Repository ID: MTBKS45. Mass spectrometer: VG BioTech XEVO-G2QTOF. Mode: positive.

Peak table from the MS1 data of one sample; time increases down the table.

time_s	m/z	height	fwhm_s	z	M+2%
59	543.131	3.3e2	1	-	-
59	461.996	3.1e2	1	-	-
59	478.010	6.1e2	1	-	-
59	157.015	5.5e2	1	-	-
59	128.053	5.1e2	3	-	-
59	129.018	4.8e2	2	-	-
59	276.004	4.1e2	1	-	-
59	133.060	4.9e2	4	-	-
59	256.079	3.5e2	1	-	-
59	238.039	3.3e2	1	-	-
59	337.090	5.9e2	2	-	-
59	477.013	4.6e2	2	-	-
59	504.167	3.1e2	1	-	-
59	115.039	6.4e2	1	-	-
59	383.075	3.5e2	1	-	-
59	503.146	3.1e2	1	-	-
59	236.016	6.5e2	1	-	-
59	591.119	3.4e2	1	-	-
59	276.007	3.2e2	1	-	-
60	244.094	5.5e2	1	-	-
60	332.130	5.5e2	1	-	-
60	132.045	2.9e2	3	-	-
60	132.049	5.8e2	3	-	-
60	250.016	4.2e2	1	-	-
60	407.111	2.9e2	1	-	-
60	361.100	2.9e2	2	-	-
60	372.108	2.7e2	1	-	-
60	277.035	2.7e2	1	-	-
60	148.057	2.9e2	1	-	-
60	236.020	4.0e2	2	-	-
60	169.036	3.6e2	2	-	-
60	504.161	3.1e2	1	-	-
60	348.067	3.0e2	1	-	-
60	398.055	6.0e2	2	-	-
60	309.092	5.3e2	1	-	-
60	179.054	4.1e2	1	-	-
60	612.175	4.0e2	1	-	-
60	555.142	3.6e2	1	-	-
60	189.046	2.9e2	1	-	-
60	553.146	3.2e2	1	-	-
61	310.093	4.8e2	1	-	-
61	503.146	4.6e2	1	-	-
61	115.040	3.0e2	1	-	-
61	177.043	5.5e2	1	-	-
61	382.041	3.7e2	3	-	-
61	162.023	3.2e2	1	-	-
61	115.038	2.9e2	1	-	-
61	503.156	4.5e2	1	-	-
61	250.017	2.8e2	1	-	-
62	503.141	3.2e2	4	-	-
62	157.015	4.3e2	3	-	-
62	236.013	2.9e2	2	-	-
63	250.015	4.0e2	2	-	-
63	398.050	2.7e2	2	-	-
64	358.095	4.9e2	1	-	-
64	230.989	3.9e2	2	-	-
64	236.019	2.9e2	1	-	-
64	263.089	4.0e2	4	-	-
64	212.063	3.3e2	1	-	-
64	310.097	3.5e2	3	-	-
65	396.056	4.4e2	1	-	-
65	115.038	3.1e2	0	-	-
65	311.127	5.5e2	2	-	-
65	358.093	3.0e2	2	-	-
66	177.038	2.9e2	1	-	-
66	160.059	2.9e2	1	-	-
66	172.981	2.8e2	2	-	-
66	233.061	3.8e2	1	-	-
66	263.086	4.6e2	1	-	-
66	143.032	3.3e2	1	-	-
66	358.099	4.9e2	1	-	-
66	162.023	2.8e2	3	-	-
67	196.046	4.1e2	1	-	-
67	381.077	3.1e2	3	-	-
67	346.046	3.4e2	1	-	-
68	263.089	6.6e2	1	-	-
68	212.056	2.7e2	1	-	-
68	310.089	3.8e2	1	-	-
68	157.013	5.1e2	2	-	-
69	158.960	2.7e2	0	-	-
69	346.053	3.4e2	1	-	-
70	131.033	6.7e2	2	-	-
70	310.094	3.6e2	1	-	-
70	346.043	3.0e2	2	-	-
70	263.092	4.4e2	1	-	-
70	189.040	4.8e2	2	-	-
70	196.047	3.2e2	2	-	-
70	131.035	4.1e2	1	-	-
71	133.059	3.1e2	2	-	-
71	263.088	3.7e2	3	-	-
71	230.989	3.3e2	1	-	-
71	263.015	5.7e2	1	-	-
72	157.016	4.2e2	2	-	-
72	141.020	3.5e2	1	-	-
72	177.043	3.7e2	1	-	-
72	310.090	3.9e2	1	-	-
72	189.040	5.0e2	2	-	-
72	157.013	5.3e2	5	-	-
72	358.103	3.9e2	1	-	-
72	141.016	3.1e2	1	-	-
73	169.035	3.8e2	1	-	-
73	177.040	4.9e2	3	-	-
73	310.086	3.6e2	0	-	-
73	233.063	3.1e2	1	-	-
73	263.018	5.2e2	1	-	-
74	309.099	6.2e2	1	-	-
74	263.015	4.0e2	1	-	-
74	189.044	3.3e2	1	-	-
74	131.034	6.1e2	4	-	-
74	310.090	3.4e2	1	-	-
74	256.088	3.4e2	1	-	-
75	230.992	3.7e2	2	-	-
75	104.107	2.9e2	1	-	-
75	196.050	4.4e2	1	-	-
75	124.043	3.0e2	1	-	-
75	141.019	4.9e2	3	-	-
75	251.072	3.1e2	1	-	-
75	256.085	3.0e2	1	-	-
76	263.019	4.8e2	1	-	-
76	230.988	3.0e2	2	-	-
76	309.093	5.4e2	2	-	-
76	196.046	3.9e2	2	-	-
76	130.054	3.0e2	1	-	-
76	124.038	2.8e2	1	-	-
76	175.023	4.4e2	1	-	-
76	263.016	3.8e2	1	-	-
76	256.080	2.8e2	1	-	-
77	158.962	5.5e2	1	-	-
77	175.028	3.1e2	1	-	-
77	358.099	3.3e2	2	-	-
77	130.048	3.2e2	1	-	-
77	309.101	3.2e2	1	-	-
77	143.034	2.8e2	2	-	-
77	157.019	2.9e2	1	-	-
77	129.020	3.0e2	1	-	-
78	309.089	2.7e2	1	-	-
78	115.040	2.9e2	1	-	-
78	309.095	4.3e2	1	-	-
78	196.048	4.5e2	3	-	-
78	193.930	2.7e2	3	-	-
79	189.037	3.4e2	1	-	-
79	329.139	3.0e2	1	-	-
79	186.958	3.4e2	1	-	-
79	130.050	4.9e2	8	-	-
80	309.093	3.3e2	1	-	-
80	196.068	4.2e2	2	-	-
81	179.050	3.2e2	1	-	-
81	196.049	4.5e2	1	-	-
81	147.080	3.0e2	1	-	-
82	196.065	6.6e2	3	-	-
82	196.044	5.3e2	0	-	-
83	118.032	5.0e2	1	-	-
83	396.991	3.0e2	1	-	-
84	358.096	3.1e2	1	-	-
84	309.096	6.2e2	2	1	-
84	160.059	3.5e2	3	-	-
84	348.070	2.9e2	1	-	-
85	196.064	3.1e2	3	-	-
85	310.088	5.4e2	2	-	-
85	310.096	3.6e2	2	-	-
85	302.139	3.9e2	0	-	-
85	358.105	3.2e2	1	-	-
86	147.077	3.0e2	1	-	-
87	196.067	3.6e2	1	-	-
87	251.071	3.3e2	1	-	-
87	189.043	2.9e2	3	-	-
88	133.032	4.2e2	3	-	-
89	130.050	3.7e2	1	-	-
90	150.060	5.7e2	2	-	-
91	130.053	3.4e2	1	-	-
91	130.050	3.9e2	3	-	-
91	186.954	3.0e2	0	-	-
91	180.053	3.2e2	1	-	-
92	340.086	2.9e2	1	-	-
92	175.117	4.4e2	1	-	-
92	340.081	3.5e2	2	-	-
92	180.049	2.8e2	1	-	-
93	168.066	3.5e2	1	-	-
94	130.052	4.3e2	2	-	-
94	196.048	6.5e2	1	-	-
94	358.099	3.0e2	1	-	-
94	180.050	3.2e2	1	-	-
95	251.067	3.4e2	1	-	-
95	189.040	2.8e2	2	-	-
95	168.067	3.6e2	0	-	-
96	159.970	3.0e2	1	-	-
96	330.120	3.0e2	2	-	-
96	159.968	2.7e2	1	-	-
98	309.100	4.0e2	1	-	-
98	358.099	4.0e2	2	-	-
99	186.957	3.5e2	0	-	-
100	196.063	3.3e2	1	-	-
103	428.032	2.7e2	1	-	-
103	128.055	3.3e2	1	-	-
103	428.042	3.0e2	1	-	-
104	130.033	6.5e2	2	-	-
104	664.122	5.8e2	2	-	-
104	276.009	3.5e2	1	-	-
104	928.020	4.3e2	0	-	-
104	129.060	2.7e2	2	-	-
104	412.019	2.7e2	1	-	-
104	325.077	6.0e2	2	1	-
104	276.000	3.4e2	1	-	-
105	129.037	5.8e2	2	-	-
105	229.156	3.9e2	1	-	-
105	797.150	4.5e2	1	-	-
105	276.004	6.5e2	1	-	-
105	476.006	3.7e2	1	1	-
105	491.975	4.9e2	2	-	-
105	930.035	3.3e2	1	-	-
105	175.121	2.8e2	1	-	-
105	333.141	5.7e2	2	-	-
105	270.102	4.5e2	2	-	-
106	664.116	3.0e2	1	-	-
106	438.058	3.9e2	1	-	-
106	412.020	2.7e2	1	-	-
106	146.067	3.4e2	1	-	-
107	197.046	3.5e2	1	-	-
107	124.037	3.0e2	2	-	-
107	241.155	6.0e2	1	-	-
107	308.092	5.4e2	1	-	-
107	124.040	4.7e2	2	-	-
107	186.958	3.7e2	1	-	-
107	396.049	3.2e2	1	-	-
107	372.116	3.0e2	1	-	-
107	175.120	2.9e2	1	-	-
107	359.106	3.0e2	1	-	-
108	123.045	4.9e2	0	-	-
108	210.063	3.5e2	1	-	-
108	241.157	6.6e2	2	-	-
108	470.117	4.1e2	1	-	-
108	307.082	3.9e2	1	2	-
109	308.090	4.0e2	2	-	-
109	215.110	3.7e2	2	-	-
109	147.046	5.4e2	2	-	-
109	471.126	2.9e2	1	-	-
109	123.048	3.2e2	1	-	-
109	210.065	2.7e2	1	-	-
109	119.049	2.9e2	1	-	-
109	175.122	3.9e2	2	-	-
109	210.068	3.2e2	1	-	-
109	425.078	2.8e2	1	-	-
109	424.070	5.2e2	1	-	-
109	228.077	2.9e2	1	-	-
110	210.062	3.6e2	1	-	-
110	372.115	3.4e2	1	-	-
110	209.105	2.8e2	2	-	-
110	341.110	2.9e2	1	2	-
110	130.968	2.8e2	2	-	-
110	166.073	6.5e2	2	-	-
110	340.110	4.7e2	1	-	-
110	414.156	3.0e2	1	-	-
110	424.067	5.6e2	2	1	-
110	175.119	4.1e2	3	-	-
111	325.116	3.6e2	1	-	-
111	308.099	3.2e2	1	-	-
111	130.051	3.5e2	0	-	-
111	221.095	3.9e2	1	-	-
111	380.046	2.7e2	2	-	-
112	158.003	3.5e2	0	-	-
113	229.156	2.8e2	1	-	-
113	196.051	3.1e2	1	-	-
113	201.041	4.0e2	1	-	-
114	372.119	4.6e2	2	-	-
114	210.066	4.6e2	3	-	-
114	299.117	3.0e2	1	-	-
114	196.047	2.8e2	1	-	-
115	137.065	3.0e2	1	-	-
115	186.953	3.0e2	2	-	-
116	141.959	5.4e2	4	-	-
116	152.059	3.9e2	1	-	-
116	147.047	3.9e2	3	-	-
116	241.161	3.6e2	1	-	-
117	299.120	3.6e2	1	-	-
117	229.157	2.8e2	1	-	-
117	299.117	4.4e2	2	-	-
117	111.021	2.8e2	1	-	-
117	137.063	4.3e2	2	-	-
117	158.004	3.0e2	3	-	-
117	130.967	3.6e2	1	-	-
118	186.956	5.1e2	5	-	-
119	375.112	2.8e2	1	-	-
119	111.022	3.0e2	1	-	-
119	186.959	5.2e2	2	-	-
120	141.960	5.7e2	6	-	-
120	130.967	4.2e2	1	-	-
121	128.952	3.8e2	1	-	-
121	342.143	6.0e2	3	-	-
122	229.155	5.0e2	2	-	-
122	195.068	4.0e2	2	-	-
122	186.957	5.5e2	3	-	-
122	158.003	2.7e2	3	-	-
122	175.123	3.1e2	1	-	-
122	314.182	4.9e2	3	-	-
122	149.064	2.8e2	1	-	-
123	111.020	4.2e2	2	-	-
123	141.956	3.2e2	3	-	-
125	130.967	3.2e2	5	-	-
125	221.096	2.8e2	2	-	-
125	163.065	2.7e2	2	-	-
125	307.051	3.3e2	0	-	-
125	127.040	2.8e2	0	-	-
125	203.083	5.2e2	2	-	-
125	145.050	4.6e2	3	-	-
125	308.096	3.9e2	1	-	-
125	298.188	3.1e2	0	-	-
125	279.096	2.9e2	2	-	-
125	127.037	3.6e2	1	-	-
126	144.049	6.5e2	2	-	-
126	308.100	6.5e2	2	-	-
126	538.135	5.2e2	1	-	-
126	303.084	3.1e2	2	-	-
127	127.041	2.8e2	2	-	-
127	307.102	4.7e2	1	-	-
127	308.095	3.2e2	1	-	-
127	178.126	3.2e2	0	-	-
128	158.003	5.2e2	1	-	-
128	130.966	2.9e2	1	-	-
128	110.020	3.8e2	1	-	-
128	144.066	5.8e2	2	-	-
129	146.061	3.4e2	1	-	-
129	538.142	3.1e2	2	-	-
129	128.951	3.0e2	1	-	-
129	306.098	4.9e2	2	-	-
129	306.112	3.6e2	1	-	-
129	130.968	3.2e2	1	-	-
129	279.096	3.0e2	1	-	-
130	111.021	3.1e2	3	-	-
130	306.103	3.5e2	1	-	-
131	324.093	3.4e2	1	-	-
131	271.075	4.2e2	2	-	-
131	308.093	2.8e2	1	-	-
131	141.962	4.5e2	1	-	-
131	227.074	2.9e2	1	-	-
131	182.984	3.0e2	1	-	-
132	130.966	3.5e2	2	-	-
132	186.956	4.4e2	1	-	-
132	227.075	5.0e2	2	-	-
132	146.062	3.9e2	0	-	-
132	324.094	2.9e2	1	-	-
133	302.124	2.8e2	1	-	-
134	175.121	3.5e2	1	-	-
134	227.074	3.1e2	1	-	-
134	147.047	3.1e2	0	-	-
135	175.118	2.8e2	1	-	-
135	111.021	3.3e2	1	-	-
135	129.037	3.1e2	3	-	-
135	507.091	3.5e2	2	-	-
136	130.966	4.4e2	3	-	-
136	139.039	5.7e2	2	-	-
136	110.021	3.3e2	1	-	-
136	287.059	3.6e2	1	-	-
136	486.158	2.9e2	0	-	-
136	261.072	3.3e2	1	-	-
136	486.164	2.9e2	0	-	-
137	433.113	5.6e2	2	-	-
137	146.062	4.6e2	1	-	-
137	306.042	3.5e2	1	-	-
137	307.080	4.7e2	0	-	-
137	210.078	2.7e2	2	-	-
137	291.083	6.3e2	2	-	-
137	186.958	5.6e2	1	-	-
137	290.073	2.7e2	1	-	-
138	146.066	4.0e2	1	-	-
139	275.111	3.3e2	2	-	-
139	158.003	3.5e2	1	-	-
139	236.132	4.3e2	2	-	-
139	111.020	3.3e2	4	-	-
139	127.038	3.6e2	1	-	-
140	365.190	2.9e2	2	-	-
140	327.051	4.9e2	1	-	-
141	141.959	4.5e2	1	-	-
141	168.092	2.8e2	1	-	-
141	320.135	4.3e2	1	-	-
141	327.046	4.8e2	1	-	-
141	130.970	3.0e2	1	-	-
141	103.054	4.0e2	1	-	-
142	454.180	2.9e2	1	-	-
142	486.217	4.8e2	1	-	-
142	111.019	3.1e2	1	-	-
142	320.136	4.2e2	1	-	-
143	196.065	3.2e2	1	-	-
143	111.021	2.8e2	1	-	-
143	196.061	2.8e2	1	-	-
143	320.134	4.5e2	1	-	-
143	140.070	3.6e2	0	-	-
144	111.022	4.4e2	1	-	-
144	373.051	3.3e2	1	-	-
144	373.044	3.4e2	2	-	-
144	186.957	5.9e2	7	-	-
144	146.059	3.0e2	1	-	-
145	385.111	3.5e2	1	-	-
145	223.054	3.1e2	1	-	-
145	141.959	5.7e2	3	-	-
145	320.136	5.0e2	1	-	-
145	110.020	3.6e2	2	-	-
145	175.119	3.0e2	1	-	-
145	485.216	3.9e2	1	-	-
145	140.072	3.1e2	3	-	-
146	166.036	2.7e2	1	-	-
